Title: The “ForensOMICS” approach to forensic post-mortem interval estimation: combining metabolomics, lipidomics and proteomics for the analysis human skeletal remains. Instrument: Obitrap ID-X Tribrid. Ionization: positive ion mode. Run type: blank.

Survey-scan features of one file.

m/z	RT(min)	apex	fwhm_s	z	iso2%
817.644	2.33	2.7e5	3	-	-
1228.871	2.33	2.6e5	1	-	-
921.692	2.33	2.4e5	3	-	-
1009.743	2.33	2.3e5	2	-	-
742.563	2.33	2.1e5	3	-	-
968.167	2.33	2.1e5	2	-	-
575.413	2.33	1.9e5	2	-	-
946.654	2.33	1.9e5	1	-	-
545.367	2.33	1.7e5	4	-	-
752.516	2.33	1.7e5	1	-	-
529.328	2.34	3.3e5	4	-	-
909.622	2.34	2.4e5	5	2	-
558.379	2.34	2.1e5	3	-	-
375.359	2.35	2.7e5	5	-	-
544.364	2.35	2.2e5	5	-	-
447.119	2.35	2.1e5	5	-	-
613.095	2.35	2.0e5	4	-	-
487.297	2.36	2.6e5	4	-	-
481.159	2.36	2.3e5	4	-	-
355.070	2.36	2.3e5	2	-	-
651.484	2.36	1.8e5	1	-	-
480.158	2.36	4.3e5	5	-	-
598.419	2.36	2.3e5	3	-	-
583.076	2.37	3.6e5	7	-	-
888.111	2.37	3.3e5	1	-	-
573.390	2.37	3.0e5	3	-	-
612.428	2.37	2.9e5	1	3	-
553.327	2.37	1.8e5	4	-	-
583.745	2.38	2.1e5	10	-	-
866.599	2.39	1.8e5	6	2	-
569.069	2.41	2.2e5	5	-	-
568.401	2.42	5.2e5	7	-	-
702.498	2.42	4.0e5	5	-	-
658.206	2.42	3.7e5	6	1	-
823.075	2.42	1.8e5	4	-	-
553.725	2.42	5.0e5	9	3	-
583.410	2.42	3.2e5	10	-	-
866.098	2.43	4.8e5	9	-	-
822.573	2.43	3.7e5	5	-	-
636.446	2.44	3.2e5	6	-	-
399.395	2.44	2.9e5	5	-	-
734.204	2.44	1.9e5	5	-	-
524.709	2.44	4.0e5	6	3	-
598.086	2.44	3.4e5	11	-	-
674.463	2.44	2.5e5	4	-	-
568.735	2.45	3.8e5	8	-	-
554.393	2.45	2.9e5	6	-	-
923.637	2.45	2.9e5	2	-	-
805.573	2.45	2.7e5	2	1	-
467.414	2.45	2.4e5	2	-	-
651.985	2.45	2.0e5	2	-	-
555.466	2.45	1.8e5	3	-	-
740.038	2.45	1.8e5	2	-	-
524.375	2.45	4.3e5	7	1	-
865.596	2.45	4.3e5	4	-	-
509.699	2.45	2.9e5	4	-	-
779.049	2.45	2.6e5	5	-	-
735.023	2.46	3.1e5	6	-	-
880.615	2.46	2.8e5	6	-	-
511.440	2.46	2.1e5	2	-	-
718.527	2.46	1.9e5	1	-	-
696.012	2.46	1.8e5	2	-	-
739.537	2.46	1.8e5	5	-	-
402.359	2.47	4.4e5	5	-	-
353.325	2.48	1.8e5	6	-	-
397.380	2.48	3.0e5	6	-	-
642.515	2.52	3.5e5	1	-	-
848.630	2.52	2.0e5	7	1	-
888.613	2.52	2.0e5	2	-	-
718.025	2.52	1.9e5	1	-	-
619.439	2.52	1.8e5	1	-	-
575.413	2.52	1.7e5	1	-	-
531.387	2.52	1.7e5	1	-	-
713.010	2.52	2.6e5	7	-	-
510.034	2.52	2.4e5	2	-	-
407.338	2.52	1.9e5	6	-	-
922.667	2.53	2.5e5	2	-	-
704.543	2.53	1.7e5	2	-	-
425.368	2.53	4.0e5	7	-	-
627.436	2.53	3.0e5	1	-	-
757.036	2.53	2.4e5	7	-	-
686.471	2.56	1.7e5	2	-	-
760.578	2.57	4.6e5	7	1	-
793.065	2.57	4.2e5	2	-	-
844.586	2.57	4.2e5	1	-	-
923.637	2.57	3.9e5	2	1	-
598.419	2.57	3.3e5	1	-	-
804.604	2.57	3.2e5	2	1	-
910.124	2.57	2.9e5	1	-	-
651.485	2.57	2.6e5	2	-	-
510.367	2.57	2.2e5	1	-	-
705.514	2.57	2.1e5	1	-	-
607.458	2.57	2.0e5	2	-	-
364.315	2.57	1.8e5	2	-	-
1170.856	2.57	1.7e5	3	-	-
695.482	2.57	1.7e5	2	-	-
680.807	2.62	2.6e5	3	-	-
520.140	2.62	1.8e5	4	-	-
559.132	2.62	2.6e5	3	-	-
716.552	2.63	5.1e5	8	1	-
